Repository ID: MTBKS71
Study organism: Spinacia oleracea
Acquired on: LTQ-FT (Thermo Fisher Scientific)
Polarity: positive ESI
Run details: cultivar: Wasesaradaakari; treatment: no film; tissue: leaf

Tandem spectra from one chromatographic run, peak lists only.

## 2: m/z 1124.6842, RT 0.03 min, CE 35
863.5350 24
864.5107 36
949.5900 21
994.4683 57
995.5487 76
1037.6331 26
1038.5973 54
1065.5419 572
1066.5332 999
1067.5901 65
1096.6490 31
1105.5760 119
1106.5964 268
1107.6667 22

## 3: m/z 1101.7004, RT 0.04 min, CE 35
339.2068 54
372.2640 22
391.3157 32
485.2987 136
486.1443 102
504.2662 48
514.2628 22
607.1835 95
632.2585 33
637.3851 22
647.3118 245
665.2700 999
745.2344 24
834.2266 22
891.3979 60
892.3600 55
970.4681 43
988.4285 27
1043.4515 176
1073.4330 20
1083.4998 217

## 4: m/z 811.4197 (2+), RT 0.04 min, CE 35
308.2352 22
657.4142 30
666.1819 273
666.9492 81
671.0369 22
680.1635 659
680.8433 108
681.4711 42
722.9479 242
724.0566 21
727.7728 39
728.6569 66
736.2857 141
736.9770 999
779.8126 28
788.4359 164
793.2454 41
794.0986 79
994.3936 35
995.3819 45
1065.3040 78
1066.4272 91
1067.3967 29
1137.3777 21
1164.6212 117
1165.4712 219
1166.4436 86
1221.4204 38
1222.4946 123
1223.6359 38

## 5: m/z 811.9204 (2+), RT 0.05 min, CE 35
308.2303 22
666.2243 177
667.0369 91
671.5817 25
679.9810 222
680.6187 512
681.4897 51
722.8322 145
723.6054 61
728.0988 58
736.9497 999
737.8976 78
788.4421 165
793.6362 78
794.4156 35
994.4140 26
995.4206 35
1065.4346 50
1066.4440 71
1067.4922 30
1164.5488 94
1165.5033 162
1166.5187 87
1221.5017 39
1222.5314 99
1223.5364 51

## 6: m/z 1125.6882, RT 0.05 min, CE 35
865.4436 24
950.5927 26
995.6372 30
996.6287 52
1039.5293 52
1066.5947 180
1067.5566 999
1068.5751 58
1097.7028 29
1107.5848 257

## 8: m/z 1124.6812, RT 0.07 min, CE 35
863.4995 21
864.4579 34
994.5261 37
995.5479 82
1037.4915 22
1038.5801 59
1062.7012 21
1065.5430 403
1066.5707 999
1067.5717 54
1095.7510 20
1096.5977 28
1105.5886 81
1106.5813 285

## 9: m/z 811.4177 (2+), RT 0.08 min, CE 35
308.2672 35
457.3256 24
538.2272 22
539.3152 22
666.0479 217
666.8370 46
680.0748 682
680.9557 202
714.5386 21
722.3627 63
723.0190 214
727.7233 59
728.4966 21
736.2399 376
737.0922 999
779.9476 40
788.1025 114
788.9514 56
793.4352 130
994.3732 35
995.3990 38
1065.3055 70
1066.3347 101
1164.4219 162
1165.4507 217
1166.5093 62
1221.4611 110
1222.5343 133

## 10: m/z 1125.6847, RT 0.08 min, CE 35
864.4158 32
865.5356 32
899.5466 22
950.6194 26
995.5707 70
996.5642 72
1038.5535 35
1039.5665 67
1065.9009 84
1066.7393 654
1067.6124 999
1068.5610 64
1097.7046 30
1106.5818 138
1107.5504 302
1108.5641 26

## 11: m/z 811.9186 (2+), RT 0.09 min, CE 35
308.1975 47
439.1454 25
611.5798 24
658.1089 31
666.1942 263
666.9432 150
671.8666 32
680.1901 775
680.9901 407
714.1735 43
723.0229 249
723.8780 34
728.0081 91
728.9528 45
736.7316 999
737.4518 797
780.2176 30
781.4086 35
788.5250 186
789.4564 30
793.5727 112
794.5206 69
994.5075 39
995.4280 49
1065.4210 74
1066.3889 129
1067.4319 54
1164.5013 124
1165.4509 264
1166.4922 160
1167.5914 27
1221.6500 72
1222.5693 155
1223.5374 82
1224.3574 24
1359.5239 29

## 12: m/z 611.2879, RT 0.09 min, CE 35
195.1108 141
196.1584 67
224.0873 26
236.1905 63
237.2240 41
337.2139 26
365.2001 64
366.2464 127
367.3442 41
368.2267 37
369.2197 71
397.3295 410
398.2822 735
399.2661 97
435.2621 22
436.1252 64
437.0796 125
448.1824 427
449.1781 999
450.1804 146
578.2617 268
579.3353 59
592.1791 30
593.1743 36

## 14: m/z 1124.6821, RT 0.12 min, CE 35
863.4989 32
864.4663 34
994.5892 58
995.5791 77
1037.5894 31
1038.5945 63
1065.5464 642
1066.5547 999
1067.5237 46
1095.5242 22
1096.5562 31
1105.5979 155
1106.5916 237

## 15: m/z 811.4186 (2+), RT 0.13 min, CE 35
308.3044 41
657.5384 29
666.1072 255
666.9825 44
680.0527 695
681.0060 122
722.6021 186
723.4446 43
727.6285 61
728.4169 24
736.5624 999
737.3896 202
780.3587 21
788.1038 132
788.8855 44
793.1267 75
794.0505 51
994.4683 47
995.4829 30
1065.4329 87
1066.4946 60
1164.5195 179
1165.4772 165
1166.5447 42
1221.5243 110
1222.4839 70
1223.4656 30
